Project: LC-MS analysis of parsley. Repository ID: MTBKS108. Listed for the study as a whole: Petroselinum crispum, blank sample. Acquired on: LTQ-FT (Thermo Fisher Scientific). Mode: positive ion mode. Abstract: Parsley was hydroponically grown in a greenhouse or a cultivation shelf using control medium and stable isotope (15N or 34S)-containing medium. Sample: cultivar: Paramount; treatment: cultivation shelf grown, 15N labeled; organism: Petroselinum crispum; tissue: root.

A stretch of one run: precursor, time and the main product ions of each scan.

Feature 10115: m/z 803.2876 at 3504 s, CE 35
275.2035; 339 | 381.1851; 353 | 511.2536; 308 | 551.3857; 333 | 578.5720; 351 | 579.4218; 879 | 637.4213; 246 | 654.4957; 1980 | 655.3942; 5308 | 672.3173; 539 | 673.3379; 1249 | 709.3577; 748 | 740.5479; 269 | 741.4709; 493 | 767.5559; 277 | 784.5868; 4197 | 785.5461; 10000

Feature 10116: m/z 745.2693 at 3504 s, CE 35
275.2172; 716 | 289.2561; 455 | 307.1389; 477 | 323.1685; 410 | 379.0795; 947 | 397.1928; 1674 | 453.1935; 436 | 527.2612; 454 | 551.3636; 316 | 567.4300; 367 | 569.4261; 490 | 579.3461; 1372 | 597.3330; 10000 | 598.3333; 1288 | 615.2304; 2175 | 616.3019; 229 | 727.3717; 7944 | 728.4407; 1090

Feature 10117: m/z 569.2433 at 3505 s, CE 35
241.2465; 491 | 261.3083; 303 | 273.1886; 545 | 275.1593; 255 | 371.2762; 594 | 389.4061; 289 | 399.1903; 306 | 401.1773; 273 | 403.2609; 826 | 421.4204; 3289 | 438.2955; 789 | 439.3856; 488 | 475.2429; 3005 | 492.2912; 412 | 507.4593; 836 | 533.3203; 615 | 550.3506; 1481 | 551.3932; 10000

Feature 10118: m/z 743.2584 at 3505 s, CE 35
311.2430; 348 | 419.1329; 385 | 433.3041; 3799 | 445.2634; 776 | 483.2731; 531 | 497.2372; 368 | 509.1971; 936 | 527.1697; 340 | 573.2842; 1531 | 577.3430; 1223 | 594.3782; 638 | 595.3539; 7988 | 612.2540; 994 | 613.4263; 10000 | 649.4036; 1160 | 667.4704; 3638 | 724.8150; 4861 | 725.4166; 7236

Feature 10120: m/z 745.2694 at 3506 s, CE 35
275.1984; 797 | 289.1416; 494 | 307.1864; 515 | 323.1039; 262 | 379.1068; 1010 | 397.2369; 1642 | 527.2007; 612 | 551.3901; 321 | 567.3870; 360 | 569.4910; 760 | 579.4207; 1370 | 596.4429; 1296 | 597.3877; 10000 | 614.5705; 757 | 615.3267; 1526 | 683.5513; 230 | 726.5375; 1676 | 727.4788; 6533

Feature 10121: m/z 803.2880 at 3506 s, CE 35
275.2265; 228 | 381.2346; 421 | 511.2881; 307 | 551.3864; 304 | 578.2178; 241 | 579.3959; 1071 | 637.4476; 332 | 654.3818; 1675 | 655.4175; 7139 | 672.4512; 835 | 673.4742; 1377 | 708.7162; 330 | 709.4988; 773 | 741.5051; 331 | 767.4282; 405 | 784.4014; 3027 | 785.4932; 10000

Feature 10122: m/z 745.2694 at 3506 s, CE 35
275.1594; 850 | 289.2715; 408 | 307.1467; 455 | 323.1190; 292 | 379.1121; 1015 | 397.2385; 1617 | 527.2650; 514 | 551.3231; 274 | 567.3135; 343 | 569.2954; 742 | 579.3599; 1309 | 580.3772; 277 | 597.3575; 10000 | 598.3528; 1515 | 615.2624; 2158 | 616.3335; 296 | 727.3619; 6548 | 728.4130; 1185

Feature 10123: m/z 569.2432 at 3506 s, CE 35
241.2330; 482 | 261.2375; 277 | 273.1974; 664 | 327.3130; 306 | 371.3346; 792 | 389.4789; 331 | 399.2030; 417 | 403.4023; 865 | 421.2405; 4087 | 438.3800; 952 | 439.3629; 560 | 474.5569; 298 | 475.2997; 2578 | 492.3824; 362 | 507.4984; 1148 | 533.2847; 533 | 550.4440; 1880 | 551.4136; 10000

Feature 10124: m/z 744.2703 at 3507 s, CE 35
379.1739; 669 | 397.3055; 475 | 433.3253; 3149 | 445.1891; 500 | 509.3470; 577 | 568.3309; 519 | 573.3842; 891 | 577.3602; 815 | 578.3218; 696 | 595.3362; 6250 | 596.3861; 4685 | 597.4221; 1022 | 613.3356; 7949 | 614.3343; 2074 | 649.3000; 660 | 667.3683; 2200 | 725.3363; 10000 | 726.4568; 3730

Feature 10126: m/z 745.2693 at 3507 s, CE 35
275.2261; 1150 | 289.1474; 587 | 307.1790; 536 | 379.1201; 1345 | 397.2113; 1852 | 509.5379; 307 | 527.3402; 518 | 551.5339; 329 | 567.4101; 422 | 569.4631; 704 | 579.3837; 1357 | 596.4861; 1613 | 597.3622; 10000 | 614.4943; 515 | 615.4052; 1949 | 683.4627; 235 | 726.4386; 1443 | 727.3786; 6748

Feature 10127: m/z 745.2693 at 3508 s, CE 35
275.1872; 822 | 289.1523; 484 | 307.1765; 414 | 323.2827; 233 | 379.1487; 1013 | 397.2215; 1770 | 463.3196; 212 | 527.2972; 479 | 551.2507; 259 | 567.2922; 338 | 569.4218; 785 | 579.3158; 1520 | 597.3589; 10000 | 598.3774; 762 | 615.2704; 2228 | 727.3822; 6455 | 728.4089; 672

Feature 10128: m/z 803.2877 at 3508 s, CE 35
275.2734; 262 | 381.2452; 471 | 511.3129; 384 | 551.4645; 256 | 578.3922; 351 | 579.3564; 1141 | 637.4123; 388 | 654.4636; 3120 | 655.4144; 8794 | 672.3369; 722 | 673.3795; 2028 | 708.6103; 338 | 709.3356; 766 | 727.4126; 345 | 741.5443; 320 | 767.5109; 403 | 784.5684; 5132 | 785.4537; 10000

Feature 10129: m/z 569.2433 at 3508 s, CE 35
241.2185; 715 | 261.2358; 497 | 273.2333; 703 | 275.2697; 424 | 317.2838; 336 | 371.2515; 795 | 389.3611; 559 | 403.2368; 1095 | 420.4326; 574 | 421.3141; 3743 | 438.3186; 934 | 439.3679; 572 | 475.3846; 2595 | 492.2445; 446 | 507.3777; 1083 | 533.3455; 460 | 550.4387; 1359 | 551.3604; 10000

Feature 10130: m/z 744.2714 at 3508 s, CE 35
275.2847; 729 | 379.0941; 588 | 397.2650; 596 | 433.2811; 2808 | 509.2896; 611 | 568.5007; 532 | 573.3902; 750 | 577.3118; 886 | 578.4016; 693 | 595.3748; 6304 | 596.3448; 4819 | 597.3972; 1167 | 613.3682; 6943 | 614.3041; 1849 | 667.4002; 2335 | 668.3460; 562 | 725.3209; 10000 | 726.4709; 4668

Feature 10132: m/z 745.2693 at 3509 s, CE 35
275.1865; 891 | 289.0807; 539 | 307.2287; 480 | 323.1350; 238 | 379.0349; 1135 | 396.6669; 222 | 397.2848; 1737 | 509.4491; 293 | 527.3397; 520 | 551.3378; 245 | 567.2915; 461 | 569.3697; 808 | 579.3309; 1387 | 597.2935; 10000 | 614.8001; 668 | 615.4578; 1478 | 726.8239; 1454 | 727.5002; 5020

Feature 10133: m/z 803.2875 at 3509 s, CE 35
381.1406; 548 | 511.4080; 286 | 551.3144; 276 | 578.4490; 366 | 579.3365; 1293 | 637.3743; 309 | 654.4166; 2693 | 655.3867; 9980 | 672.4138; 718 | 673.3786; 1918 | 708.4855; 252 | 709.4243; 836 | 727.3378; 480 | 741.4832; 293 | 767.5684; 210 | 784.5908; 4971 | 785.4252; 10000

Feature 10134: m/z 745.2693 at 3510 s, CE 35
275.2017; 890 | 289.1422; 449 | 307.1026; 468 | 379.0977; 1013 | 397.2299; 1890 | 398.2620; 237 | 527.3583; 512 | 551.3181; 268 | 567.3164; 384 | 569.3911; 729 | 579.3543; 1292 | 580.4822; 218 | 597.3591; 10000 | 598.3549; 1316 | 615.2776; 2249 | 616.3076; 333 | 727.3785; 5752 | 728.4149; 1115

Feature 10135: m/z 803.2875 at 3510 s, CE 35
363.0388; 209 | 381.2369; 460 | 511.3057; 372 | 579.3019; 956 | 637.3540; 251 | 655.3834; 8340 | 656.4100; 737 | 673.3462; 1414 | 674.4728; 300 | 709.3641; 654 | 727.4131; 371 | 741.3872; 265 | 767.3839; 305 | 785.4152; 10000 | 786.3862; 1040

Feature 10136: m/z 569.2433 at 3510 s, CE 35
241.1142; 797 | 261.1678; 379 | 273.2724; 680 | 371.2856; 837 | 389.3411; 368 | 399.2996; 407 | 403.1675; 1169 | 420.3787; 489 | 421.3432; 3755 | 438.3035; 950 | 439.2134; 580 | 474.7473; 626 | 475.3716; 1967 | 492.3879; 595 | 507.4785; 1219 | 533.4880; 612 | 550.4943; 2139 | 551.3159; 10000

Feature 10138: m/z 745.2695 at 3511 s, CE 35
275.2078; 1090 | 289.2684; 611 | 307.0754; 481 | 323.1039; 251 | 379.0460; 1144 | 397.2720; 1656 | 527.3306; 569 | 551.2984; 279 | 567.3156; 495 | 569.3613; 867 | 579.3679; 1543 | 597.2859; 10000 | 614.7016; 386 | 615.3647; 1536 | 683.4645; 296 | 726.3484; 789 | 727.3694; 5928

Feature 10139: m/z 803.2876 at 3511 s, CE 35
305.1306; 228 | 381.1792; 433 | 511.3236; 470 | 551.4564; 246 | 578.6341; 326 | 579.3306; 1188 | 637.4994; 278 | 654.5780; 3752 | 655.4626; 9180 | 672.5060; 450 | 673.4824; 1516 | 709.4726; 735 | 727.3210; 362 | 741.5472; 231 | 767.3519; 375 | 784.5718; 3928 | 785.4773; 10000

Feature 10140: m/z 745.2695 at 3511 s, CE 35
275.1981; 888 | 289.2077; 399 | 307.1293; 427 | 379.1312; 1088 | 397.2708; 1843 | 398.2216; 226 | 527.3079; 551 | 567.3549; 383 | 569.3747; 720 | 579.3865; 1448 | 580.4044; 212 | 597.3365; 10000 | 598.3475; 1311 | 615.2807; 2047 | 616.2918; 234 | 727.3879; 5581 | 728.3906; 1037

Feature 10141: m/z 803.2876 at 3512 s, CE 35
381.2055; 404 | 511.2936; 327 | 579.3262; 1069 | 637.4208; 214 | 655.4013; 8623 | 656.3819; 435 | 673.4121; 1467 | 709.3403; 632 | 727.3088; 367 | 741.5076; 211 | 767.4137; 291 | 785.3788; 10000 | 786.4494; 504

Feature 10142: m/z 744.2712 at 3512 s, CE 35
275.2848; 468 | 379.1748; 894 | 396.2333; 391 | 397.2408; 790 | 433.3130; 1421 | 568.3677; 473 | 573.3730; 420 | 577.4116; 502 | 578.3586; 790 | 595.3019; 3640 | 596.3449; 5371 | 597.4534; 1732 | 613.3184; 3394 | 614.4043; 1653 | 667.3613; 956 | 668.2729; 486 | 725.3516; 10000 | 726.3743; 5884

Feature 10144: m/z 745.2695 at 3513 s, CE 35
275.2423; 978 | 289.2377; 546 | 307.2507; 634 | 379.0974; 1334 | 397.2057; 2150 | 509.4449; 310 | 527.3221; 608 | 551.4593; 310 | 567.3572; 391 | 569.3666; 828 | 578.5471; 273 | 579.3748; 1482 | 596.3080; 1237 | 597.3539; 10000 | 614.7089; 797 | 615.3857; 1573 | 726.4671; 1663 | 727.4144; 4866

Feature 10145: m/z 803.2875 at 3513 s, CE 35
305.2343; 213 | 363.2560; 217 | 380.4143; 211 | 381.2263; 471 | 511.3117; 371 | 578.5511; 214 | 579.3438; 1145 | 637.3409; 302 | 654.5093; 2710 | 655.4076; 9546 | 672.4231; 616 | 673.4051; 1549 | 709.4820; 756 | 727.5148; 343 | 741.5372; 229 | 767.4549; 317 | 784.4100; 2632 | 785.5116; 10000

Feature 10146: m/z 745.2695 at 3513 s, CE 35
275.2343; 927 | 289.1940; 499 | 307.1716; 439 | 379.1307; 1074 | 397.2612; 1847 | 509.4092; 211 | 527.3282; 495 | 551.4468; 289 | 567.3029; 384 | 569.3262; 912 | 579.3572; 1455 | 597.3411; 10000 | 598.3321; 610 | 615.2224; 2224 | 683.4907; 210 | 727.3812; 6240 | 728.4952; 357

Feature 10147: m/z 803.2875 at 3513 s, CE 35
363.2767; 249 | 381.1373; 470 | 511.2541; 390 | 579.3407; 980 | 637.4169; 254 | 655.4065; 9175 | 656.3785; 807 | 673.3739; 1294 | 674.4045; 267 | 709.3691; 702 | 727.2876; 344 | 767.4238; 243 | 785.4064; 10000 | 786.5025; 1174

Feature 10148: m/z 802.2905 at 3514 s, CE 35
380.2272; 925 | 403.2381; 520 | 479.1586; 552 | 510.3661; 510 | 578.2819; 682 | 579.4359; 504 | 595.3239; 1236 | 653.3724; 4434 | 654.4018; 9473 | 655.4073; 2561 | 671.3217; 4399 | 672.4380; 2966 | 708.3220; 853 | 725.3188; 698 | 726.4003; 720 | 757.4044; 547 | 783.5980; 4631 | 784.5359; 10000

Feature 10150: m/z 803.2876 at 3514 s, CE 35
363.3153; 204 | 381.1949; 459 | 511.3140; 391 | 579.3604; 1329 | 637.3939; 322 | 654.5839; 3394 | 655.4457; 9233 | 672.5343; 509 | 673.4815; 1365 | 708.5121; 233 | 709.3632; 654 | 727.2922; 335 | 784.4193; 2651 | 785.4204; 10000

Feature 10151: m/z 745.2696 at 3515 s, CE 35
275.1821; 1149 | 289.1243; 507 | 307.1967; 542 | 323.1774; 301 | 379.1647; 1105 | 396.7227; 334 | 397.3611; 1914 | 527.2991; 490 | 567.3550; 452 | 569.4380; 986 | 578.4009; 331 | 579.3415; 1385 | 596.2938; 1792 | 597.3500; 10000 | 614.5375; 826 | 615.3318; 1637 | 726.3289; 3479 | 727.3763; 5898

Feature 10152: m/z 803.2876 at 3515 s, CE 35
381.2261; 463 | 511.2794; 272 | 579.3394; 934 | 637.4995; 206 | 655.4144; 8862 | 656.3864; 454 | 673.3795; 1414 | 674.3954; 217 | 709.3423; 638 | 727.2885; 345 | 767.4138; 275 | 785.3897; 10000 | 786.3865; 591

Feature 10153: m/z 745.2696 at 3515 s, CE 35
275.1746; 825 | 289.2112; 457 | 307.1368; 450 | 323.2086; 201 | 379.1111; 1052 | 397.2823; 1830 | 509.3907; 203 | 527.3263; 573 | 551.3713; 282 | 567.3669; 384 | 569.4146; 623 | 579.3509; 1161 | 597.3779; 10000 | 598.4335; 873 | 615.2454; 2217 | 727.3410; 6167 | 728.3975; 832

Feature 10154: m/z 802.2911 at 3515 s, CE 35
362.2467; 456 | 380.2148; 870 | 510.2355; 677 | 577.2224; 506 | 578.1974; 877 | 579.3630; 789 | 595.3356; 772 | 596.3267; 388 | 653.3536; 3684 | 654.4230; 8115 | 655.4470; 1654 | 671.3305; 4160 | 672.4566; 2620 | 708.3104; 716 | 725.4315; 836 | 740.6036; 372 | 783.4102; 3447 | 784.4982; 10000

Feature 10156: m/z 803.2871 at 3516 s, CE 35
305.2704; 207 | 381.2092; 522 | 511.2514; 303 | 551.3792; 226 | 578.6153; 360 | 579.4645; 840 | 637.2495; 380 | 654.5549; 2744 | 655.3932; 8433 | 672.3200; 523 | 673.3964; 1156 | 709.4637; 756 | 727.3583; 411 | 767.4417; 273 | 784.4161; 2815 | 785.4120; 10000

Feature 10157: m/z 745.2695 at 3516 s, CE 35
275.2224; 1010 | 289.2657; 614 | 307.1900; 432 | 379.1482; 1323 | 397.1540; 2328 | 527.4211; 584 | 551.4011; 275 | 567.2925; 511 | 569.3670; 866 | 578.4786; 330 | 579.4197; 1422 | 595.5037; 321 | 596.3394; 2261 | 597.3768; 10000 | 614.4581; 643 | 615.3350; 2000 | 726.3633; 5688 | 727.4225; 7246

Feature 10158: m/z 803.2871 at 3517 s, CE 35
381.1295; 504 | 511.2578; 291 | 579.3608; 885 | 637.4286; 217 | 655.4004; 9121 | 656.3872; 702 | 673.4299; 1233 | 674.3912; 280 | 709.3754; 747 | 727.3836; 375 | 767.4910; 290 | 785.4523; 10000 | 786.5179; 963

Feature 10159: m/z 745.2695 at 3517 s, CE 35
275.2051; 872 | 289.1056; 437 | 307.1104; 353 | 379.1682; 1197 | 397.2037; 1764 | 398.2792; 226 | 527.3148; 433 | 551.3917; 334 | 567.3303; 380 | 569.4676; 580 | 579.3378; 1511 | 580.3937; 237 | 597.3498; 10000 | 598.3996; 1353 | 615.2814; 2045 | 616.2553; 341 | 727.3737; 7100 | 728.3646; 1141

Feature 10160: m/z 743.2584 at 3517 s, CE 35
433.3204; 254 | 577.2956; 360 | 594.5504; 249 | 595.2720; 2117 | 613.3533; 815 | 649.3918; 210 | 667.3369; 335 | 724.5698; 2056 | 725.3976; 10000

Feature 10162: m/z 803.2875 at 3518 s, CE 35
381.1773; 504 | 511.2642; 376 | 551.4271; 240 | 578.5076; 266 | 579.4068; 1077 | 637.4966; 253 | 654.4214; 2048 | 655.4274; 10000 | 672.5270; 571 | 673.4284; 1447 | 709.4714; 734 | 727.4002; 447 | 767.4429; 250 | 784.4167; 2825 | 785.4164; 9648

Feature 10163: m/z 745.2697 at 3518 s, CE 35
275.1995; 911 | 289.0796; 615 | 307.2462; 498 | 379.0876; 1228 | 397.1910; 1904 | 527.3407; 472 | 567.3342; 359 | 569.4323; 848 | 578.2991; 447 | 579.3293; 1263 | 595.3976; 276 | 596.4587; 3298 | 597.3966; 8364 | 614.2189; 865 | 615.2811; 1898 | 668.4882; 298 | 726.3192; 10000 | 727.3773; 6777

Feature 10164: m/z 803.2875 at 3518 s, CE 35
381.1583; 395 | 511.3267; 321 | 579.3818; 984 | 637.4182; 238 | 655.3854; 9434 | 656.4534; 331 | 673.3796; 1309 | 709.3743; 657 | 727.3797; 435 | 767.3937; 331 | 785.3961; 10000 | 786.3516; 392

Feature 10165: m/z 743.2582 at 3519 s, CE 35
577.3831; 272 | 595.2510; 2471 | 613.4042; 879 | 649.4708; 252 | 667.3922; 318 | 724.6036; 2615 | 725.3837; 10000

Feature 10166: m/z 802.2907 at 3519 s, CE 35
380.1854; 638 | 510.3627; 826 | 577.3550; 643 | 578.4223; 898 | 579.3746; 481 | 595.2571; 1039 | 653.3876; 3655 | 654.3704; 8872 | 655.4335; 1602 | 671.3078; 4390 | 672.3210; 2430 | 673.5311; 616 | 707.6811; 456 | 708.4219; 624 | 725.2723; 876 | 726.2990; 917 | 783.3977; 2566 | 784.4817; 10000

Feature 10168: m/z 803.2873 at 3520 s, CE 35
259.0940; 207 | 363.2348; 247 | 381.2531; 503 | 511.2806; 401 | 551.3537; 202 | 578.2426; 203 | 579.3397; 1198 | 637.4982; 299 | 654.5551; 3179 | 655.3845; 9966 | 672.3859; 516 | 673.4141; 1510 | 708.5949; 282 | 709.4990; 636 | 727.2885; 440 | 767.4202; 363 | 784.4133; 2878 | 785.4056; 10000

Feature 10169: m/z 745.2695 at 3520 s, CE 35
275.3218; 449 | 289.1345; 229 | 307.2458; 216 | 379.1686; 667 | 397.1003; 1168 | 527.3061; 454 | 567.4568; 287 | 569.3757; 475 | 578.3051; 368 | 579.3604; 792 | 595.2422; 321 | 596.4506; 2722 | 597.3860; 5869 | 614.2957; 516 | 615.3328; 1201 | 726.3497; 10000 | 727.4211; 6270

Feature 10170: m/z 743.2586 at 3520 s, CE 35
491.2465; 204 | 577.3270; 237 | 594.5316; 246 | 595.3812; 1935 | 613.4203; 537 | 649.4628; 247 | 667.4448; 268 | 724.5963; 2810 | 725.3705; 10000

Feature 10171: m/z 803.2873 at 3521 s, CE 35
363.2326; 227 | 381.2074; 412 | 511.3505; 275 | 551.5021; 219 | 579.3181; 948 | 637.4780; 238 | 655.3929; 9097 | 656.4176; 547 | 673.3903; 1532 | 674.5186; 230 | 709.3641; 641 | 727.2995; 358 | 767.3578; 314 | 785.4147; 10000 | 786.5157; 693

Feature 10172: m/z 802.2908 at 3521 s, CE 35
380.2419; 704 | 510.2732; 726 | 567.4534; 503 | 577.5513; 446 | 578.3793; 1167 | 579.3655; 630 | 595.2014; 978 | 596.3074; 717 | 653.4717; 3716 | 654.3799; 8599 | 655.4455; 2290 | 671.2787; 4697 | 672.4427; 3481 | 708.3505; 930 | 725.3082; 1010 | 726.4884; 642 | 783.5699; 3684 | 784.4449; 10000

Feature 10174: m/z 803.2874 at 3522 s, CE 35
381.2278; 582 | 511.3631; 433 | 551.4713; 247 | 578.3922; 293 | 579.3504; 1166 | 597.3480; 226 | 637.3605; 210 | 654.3776; 2964 | 655.3936; 10000 | 656.5110; 222 | 672.4374; 796 | 673.4547; 1890 | 708.4697; 281 | 709.4548; 639 | 727.4196; 412 | 767.5085; 360 | 784.5807; 5195 | 785.4301; 9170

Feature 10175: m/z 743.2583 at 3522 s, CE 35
577.2645; 223 | 595.3225; 1552 | 613.4568; 540 | 667.4423; 206 | 725.2476; 10000

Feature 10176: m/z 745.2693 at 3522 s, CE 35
275.2297; 413 | 289.2339; 202 | 307.2527; 210 | 379.1052; 475 | 397.3571; 748 | 567.3432; 238 | 569.4276; 317 | 578.2746; 304 | 579.4257; 584 | 596.4062; 2115 | 597.3264; 4644 | 614.3940; 560 | 615.3802; 933 | 650.3967; 206 | 726.3316; 10000 | 727.3616; 4763

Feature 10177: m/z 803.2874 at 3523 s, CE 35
381.1418; 446 | 511.3745; 350 | 579.3074; 977 | 597.4432; 222 | 637.3666; 209 | 655.3704; 8628 | 656.3874; 764 | 673.3712; 1719 | 674.4079; 274 | 709.3544; 682 | 727.3412; 410 | 767.4740; 323 | 785.4174; 10000 | 786.4588; 828

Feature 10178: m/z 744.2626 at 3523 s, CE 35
577.3130; 224 | 595.2925; 1565 | 596.3333; 449 | 613.3400; 804 | 649.3795; 219 | 667.3516; 209 | 725.3714; 10000 | 726.3316; 1733

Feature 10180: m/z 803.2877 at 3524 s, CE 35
305.2739; 210 | 381.1757; 444 | 511.3743; 362 | 551.4164; 379 | 578.5497; 369 | 579.3624; 994 | 597.2982; 296 | 637.2803; 379 | 653.8149; 207 | 654.5953; 2947 | 655.4380; 8442 | 672.6216; 862 | 673.3829; 1627 | 709.3201; 938 | 727.3233; 420 | 767.4597; 290 | 784.4056; 3064 | 785.5048; 10000

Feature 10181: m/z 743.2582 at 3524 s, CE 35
577.3422; 283 | 594.5196; 243 | 595.3436; 1709 | 613.4048; 791 | 667.4672; 210 | 724.4877; 2039 | 725.3362; 10000

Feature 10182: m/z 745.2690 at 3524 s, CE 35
275.2291; 254 | 379.0963; 310 | 397.2150; 361 | 569.4133; 222 | 578.3065; 300 | 579.3247; 406 | 595.4764; 354 | 596.3436; 1683 | 597.3547; 3169 | 614.3212; 641 | 615.3199; 693 | 668.3736; 214 | 726.3303; 10000 | 727.3529; 3926

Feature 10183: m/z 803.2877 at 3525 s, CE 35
363.3071; 217 | 381.2465; 442 | 511.2975; 405 | 551.3399; 271 | 579.3071; 1230 | 597.4217; 367 | 637.3958; 290 | 655.3892; 9727 | 656.4064; 970 | 673.3476; 2015 | 674.3885; 439 | 709.3641; 770 | 727.3764; 439 | 767.3525; 323 | 785.4138; 10000 | 786.4288; 1268

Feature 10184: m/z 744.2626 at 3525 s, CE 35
577.3563; 330 | 595.2886; 1829 | 596.3416; 420 | 613.2952; 883 | 667.4229; 299 | 725.3621; 10000 | 726.3820; 1686

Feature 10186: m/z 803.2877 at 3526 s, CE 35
363.2108; 349 | 381.2520; 640 | 511.4504; 282 | 551.4283; 405 | 578.2839; 283 | 579.4337; 1273 | 597.3433; 454 | 637.4124; 363 | 654.4044; 2971 | 655.3892; 10000 | 672.5490; 1234 | 673.4568; 2356 | 709.3380; 739 | 726.4681; 334 | 727.4544; 547 | 767.4614; 334 | 784.6136; 4829 | 785.4272; 9434

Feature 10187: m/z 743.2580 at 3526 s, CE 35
577.4442; 519 | 595.2590; 2478 | 613.4196; 1032 | 649.3150; 255 | 667.3644; 359 | 724.5782; 2175 | 725.3839; 10000

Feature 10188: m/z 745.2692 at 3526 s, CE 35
275.2182; 267 | 379.1364; 319 | 396.8061; 201 | 397.4088; 404 | 569.3753; 270 | 578.3686; 272 | 579.4524; 534 | 595.3158; 370 | 596.3647; 2233 | 597.3402; 3506 | 613.6508; 278 | 614.3221; 720 | 615.3998; 909 | 650.4290; 206 | 668.4255; 317 | 726.3575; 10000 | 727.3516; 4995

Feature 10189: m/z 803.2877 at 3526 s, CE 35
381.2394; 424 | 511.3712; 359 | 551.3995; 218 | 579.3353; 1106 | 597.3351; 338 | 637.5089; 244 | 655.3666; 9277 | 656.4399; 1094 | 673.3708; 2150 | 674.4434; 442 | 709.3481; 592 | 727.3096; 503 | 767.3969; 341 | 785.3922; 10000 | 786.4450; 1376

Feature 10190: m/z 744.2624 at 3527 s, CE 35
577.3311; 309 | 595.3215; 1935 | 596.3250; 537 | 613.2701; 1285 | 614.3081; 368 | 649.3965; 218 | 667.3920; 420 | 725.3430; 10000 | 726.3358; 2319

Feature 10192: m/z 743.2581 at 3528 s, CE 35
577.4225; 492 | 594.5660; 374 | 595.3264; 2330 | 613.3520; 1414 | 649.4678; 349 | 667.4967; 490 | 724.3475; 1417 | 725.3537; 10000

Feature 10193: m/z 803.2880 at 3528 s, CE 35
275.1870; 316 | 381.1832; 425 | 511.2877; 342 | 578.3581; 297 | 579.3588; 1511 | 596.3380; 320 | 597.3540; 472 | 637.4446; 294 | 654.4233; 2690 | 655.4309; 9834 | 672.4754; 1257 | 673.4739; 2695 | 709.4009; 660 | 726.3808; 338 | 727.3511; 540 | 767.5201; 376 | 784.4203; 3606 | 785.4457; 10000

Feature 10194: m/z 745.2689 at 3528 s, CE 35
275.2481; 340 | 379.1561; 320 | 397.1716; 641 | 569.3768; 343 | 578.2505; 453 | 579.4875; 563 | 595.2396; 269 | 596.3510; 2052 | 597.3599; 4009 | 613.3951; 413 | 614.3660; 1309 | 615.4264; 1072 | 668.3315; 507 | 726.3292; 10000 | 727.3522; 5630

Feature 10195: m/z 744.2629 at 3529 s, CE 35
577.2739; 400 | 595.3102; 2417 | 596.2938; 771 | 613.2410; 1820 | 614.4079; 434 | 649.4393; 311 | 667.3503; 579 | 668.3489; 237 | 725.3419; 10000 | 726.3055; 2510

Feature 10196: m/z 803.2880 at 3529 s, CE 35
305.1611; 201 | 381.2455; 509 | 511.2990; 311 | 579.3370; 944 | 580.4105; 264 | 597.2999; 449 | 637.3494; 311 | 655.4036; 8857 | 656.4692; 1404 | 673.3375; 2507 | 674.4730; 726 | 709.3365; 687 | 727.2754; 497 | 741.5112; 213 | 767.4681; 326 | 785.4135; 10000 | 786.4836; 1938

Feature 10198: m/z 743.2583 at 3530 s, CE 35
433.3054; 212 | 483.2622; 273 | 559.1909; 205 | 577.3125; 650 | 595.1777; 3296 | 612.3738; 334 | 613.3109; 2139 | 649.4702; 409 | 667.3453; 975 | 707.4112; 226 | 724.5700; 2361 | 725.3764; 10000

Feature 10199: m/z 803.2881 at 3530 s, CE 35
381.1213; 539 | 511.3253; 303 | 551.4886; 457 | 578.2369; 366 | 579.3718; 1560 | 596.3302; 251 | 597.3731; 697 | 637.3948; 435 | 654.4146; 2961 | 655.3672; 10000 | 672.5000; 1584 | 673.4847; 3135 | 709.3926; 682 | 726.3220; 322 | 727.3290; 504 | 767.3945; 307 | 784.4058; 3564 | 785.4177; 9414

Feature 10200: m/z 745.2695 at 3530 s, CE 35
275.2116; 374 | 379.1634; 428 | 397.3450; 603 | 569.4477; 314 | 578.3244; 462 | 579.3624; 770 | 595.2787; 367 | 596.3711; 2766 | 597.3766; 4348 | 613.2996; 460 | 614.3305; 1774 | 615.3568; 1348 | 650.3154; 262 | 668.4362; 497 | 669.4451; 279 | 708.2104; 204 | 726.3696; 10000 | 727.3696; 6470

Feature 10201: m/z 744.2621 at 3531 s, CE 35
433.3351; 252 | 509.2845; 240 | 569.4636; 299 | 577.2629; 705 | 578.3528; 247 | 595.3137; 2659 | 596.3959; 1097 | 613.3174; 2952 | 614.3754; 951 | 649.2763; 339 | 667.3826; 903 | 668.4533; 305 | 725.3555; 10000 | 726.3513; 2939

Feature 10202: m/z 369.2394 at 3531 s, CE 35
153.0889; 582 | 169.1320; 2852 | 185.1773; 1305 | 221.2558; 738 | 223.2144; 722 | 245.1365; 505 | 249.2277; 1597 | 263.1301; 10000 | 277.0056; 640 | 295.1228; 8086 | 309.3676; 434 | 319.3762; 699 | 323.2390; 550 | 327.2695; 858 | 337.3387; 5493 | 340.3427; 797 | 350.6575; 1814 | 351.3080; 8613
